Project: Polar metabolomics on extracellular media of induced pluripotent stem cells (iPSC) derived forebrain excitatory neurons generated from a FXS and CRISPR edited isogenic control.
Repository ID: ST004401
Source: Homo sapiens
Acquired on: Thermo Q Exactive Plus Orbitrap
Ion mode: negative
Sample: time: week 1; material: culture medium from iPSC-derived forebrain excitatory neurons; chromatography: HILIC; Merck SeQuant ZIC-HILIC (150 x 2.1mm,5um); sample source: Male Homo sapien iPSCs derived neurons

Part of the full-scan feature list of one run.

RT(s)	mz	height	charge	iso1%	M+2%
764	216.089	1.8e5	-	-	-
764	214.073	1.7e5	-	-	-
764	190.073	1.7e5	-	-	-
764	201.078	1.6e5	-	-	-
764	228.089	1.4e5	-	-	-
764	210.078	1.4e5	-	-	-
764	185.090	1.4e5	-	-	-
764	123.019	1.4e5	-	-	-
764	135.055	1.3e5	-	-	-
764	200.057	1.3e5	-	-	-
764	147.030	1.3e5	-	-	-
764	188.057	1.3e5	-	-	-
764	135.030	1.2e5	-	-	-
764	178.061	1.2e5	-	-	-
764	213.089	1.2e5	-	-	-
764	134.071	1.2e5	-	-	-
764	161.082	1.1e5	-	-	-
764	200.094	1.1e5	-	-	-
764	176.046	1.1e5	-	-	-
764	155.035	1.0e5	-	-	-
764	174.078	1.0e5	-	-	-
764	203.057	1.0e5	-	-	-
764	211.073	1.0e5	-	-	-
764	160.062	1.0e5	-	-	-
764	135.067	9.9e4	-	-	-
764	151.117	9.3e4	-	-	-
764	176.057	9.3e4	-	-	-
764	199.062	9.2e4	-	-	-
764	319.064	8.7e4	-	-	-
764	241.084	8.5e4	-	-	-
764	191.093	8.4e4	-	-	-
764	199.073	8.4e4	-	-	-
764	243.100	8.3e4	-	-	-
764	165.077	8.2e4	-	-	-
764	164.082	8.0e4	-	-	-
764	170.046	7.6e4	-	-	-
764	152.001	7.5e4	-	-	-
764	190.061	7.3e4	-	-	-
764	172.051	7.3e4	-	-	-
764	182.046	7.2e4	-	-	-
764	229.084	7.1e4	1	4	-
764	176.082	6.8e4	-	-	-
764	227.104	6.8e4	-	-	-
764	232.084	6.7e4	-	-	-
764	224.094	6.6e4	-	-	-
764	244.084	6.5e4	-	-	-
764	230.068	6.2e4	-	-	-
764	212.057	6.1e4	-	-	-
764	100.932	6.0e4	-	-	-
764	119.035	5.8e4	-	-	-
764	165.041	5.7e4	-	-	-
764	219.088	5.7e4	-	-	-
764	100.003	5.6e4	-	-	-
764	267.100	5.5e4	-	-	-
764	141.030	5.4e4	-	-	-
764	215.093	5.4e4	-	-	-
764	218.068	5.4e4	-	-	-
764	84.019	5.1e4	-	-	-
764	117.045	4.8e4	-	-	-
764	172.070	4.6e4	-	-	-
764	238.073	4.6e4	-	-	-
764	246.100	4.5e4	-	-	-
764	93.045	4.5e4	-	-	-
764	164.065	4.4e4	-	-	-
764	257.116	4.3e4	-	-	-
764	239.068	4.3e4	-	-	-
764	215.068	4.2e4	-	-	-
764	271.095	4.2e4	-	-	-
764	258.100	4.0e4	-	-	-
764	115.050	4.0e4	-	-	-
764	181.051	3.6e4	-	-	-
764	149.082	3.5e4	-	-	-
764	238.085	3.4e4	-	-	-
764	245.079	3.4e4	-	-	-
764	146.094	3.3e4	-	-	-
764	234.099	3.2e4	-	-	-
764	208.062	3.1e4	-	-	-
764	257.079	3.0e4	-	-	-
764	221.067	3.0e4	-	-	-
764	278.116	3.0e4	-	-	-
764	227.068	4.1e4	-	-	-
765	116.906	2.0e5	-	-	-
765	219.066	8.8e4	-	-	-
765	151.062	7.8e4	-	-	-
765	98.035	7.7e4	-	-	-
765	149.035	6.8e4	-	-	-
765	79.029	5.9e4	-	-	-
765	180.077	4.5e4	-	-	-
765	283.074	4.0e4	-	-	-
765	144.066	3.9e4	-	-	-
765	153.066	3.7e4	-	-	-
765	268.095	3.1e4	-	-	-
767	118.050	2.0e5	-	-	-
767	243.081	7.3e4	-	-	-
767	259.059	4.9e4	-	-	-
767	387.154	3.1e4	-	-	-
767	291.055	5.5e4	-	-	-
767	331.184	5.0e4	-	-	-
768	170.996	1.4e5	-	-	-
768	117.019	5.4e4	-	-	-
768	125.899	4.7e4	-	-	-
768	236.105	3.5e4	-	-	-
768	145.091	3.4e4	-	-	-
768	156.066	3.2e4	-	-	-
770	123.901	1.3e5	-	-	-
770	71.012	3.8e4	-	-	-
770	76.990	3.5e4	-	-	-
771	126.055	1.9e5	-	-	-
771	205.086	3.9e4	-	-	-
774	173.957	3.7e4	-	-	-
775	225.089	1.2e5	-	-	-
775	117.020	1.1e5	-	-	-
775	243.100	7.0e4	-	-	-
775	253.084	6.4e4	-	-	-
775	220.084	5.3e4	-	-	-
775	269.116	4.6e4	-	-	-
775	227.105	4.1e4	-	-	-
775	206.068	4.0e4	-	-	-
775	126.030	3.5e4	-	-	-
775	246.930	3.1e4	-	-	-
775	294.111	3.1e4	-	-	-
776	259.095	3.2e4	-	-	-
777	196.062	1.1e5	-	-	-
777	159.030	9.4e4	-	-	-
777	158.035	9.2e4	-	-	-
777	158.071	7.9e4	-	-	-
777	142.040	7.8e4	-	-	-
777	218.068	4.9e4	-	-	-
777	196.935	3.7e4	-	-	-
777	119.035	3.5e4	-	-	-
777	266.116	3.3e4	-	-	-
777	256.084	3.2e4	-	-	-
780	183.067	1.1e5	-	-	-
780	89.013	1.0e5	-	-	-
780	105.935	1.0e5	-	-	-
780	117.019	9.4e4	-	-	-
780	203.093	8.1e4	-	-	-
780	229.084	7.5e4	-	-	-
780	143.035	7.4e4	-	-	-
780	185.046	6.8e4	-	-	-
780	240.089	6.7e4	-	-	-
780	115.029	6.5e4	-	-	-
780	223.073	6.2e4	-	-	-
780	147.055	5.5e4	-	-	-
780	197.083	5.0e4	-	-	-
780	144.019	4.9e4	-	-	-
780	252.100	4.9e4	-	-	-
780	201.089	4.8e4	-	-	-
780	94.037	4.7e4	-	-	-
780	125.899	4.3e4	-	-	-
780	222.078	3.8e4	-	-	-
780	178.073	3.7e4	-	-	-
780	229.073	3.6e4	-	-	-
780	242.068	3.4e4	-	-	-
780	158.054	3.3e4	-	-	-
780	280.095	3.2e4	-	-	-
781	173.082	1.6e5	-	-	-
781	185.083	1.2e5	-	-	-
781	174.066	1.2e5	-	-	-
781	169.051	9.0e4	-	-	-
781	205.073	8.4e4	-	-	-
781	226.073	7.4e4	-	-	-
781	170.046	6.0e4	-	-	-
781	207.088	4.5e4	-	-	-
781	104.024	3.9e4	-	-	-
781	176.941	3.7e4	-	-	-
781	188.954	3.6e4	-	-	-
781	93.044	3.5e4	-	-	-
781	231.089	3.4e4	-	-	-
781	146.046	3.3e4	-	-	-
781	170.072	3.2e4	-	-	-
781	168.041	3.1e4	-	-	-
783	117.927	2.1e5	-	-	-
783	121.028	2.1e5	-	-	-
783	74.023	1.9e5	-	-	-
783	76.003	5.8e4	-	-	-
783	115.014	4.3e4	-	-	-
783	163.039	3.4e4	-	-	-
783	155.045	3.1e4	-	-	-
784	200.173	3.7e4	-	-	-
784	220.101	3.4e4	-	-	-
784	132.983	3.1e4	-	-	-
785	242.105	6.0e4	-	-	-
787	173.957	3.6e4	-	-	-
788	239.040	3.1e4	-	-	-
790	94.003	1.3e5	-	-	-
790	117.020	1.2e5	-	-	-
790	134.071	8.7e4	-	-	-
790	132.019	8.7e4	-	-	-
790	76.003	7.1e4	-	-	-
790	97.003	6.0e4	-	-	-
790	149.054	5.6e4	-	-	-
790	137.046	5.1e4	-	-	-
790	123.030	4.9e4	-	-	-
790	341.192	4.9e4	-	-	-
790	153.030	4.5e4	-	-	-
790	178.073	4.5e4	-	-	-
790	72.992	4.1e4	-	-	-
790	254.105	3.9e4	-	-	-
790	155.045	3.2e4	-	-	-
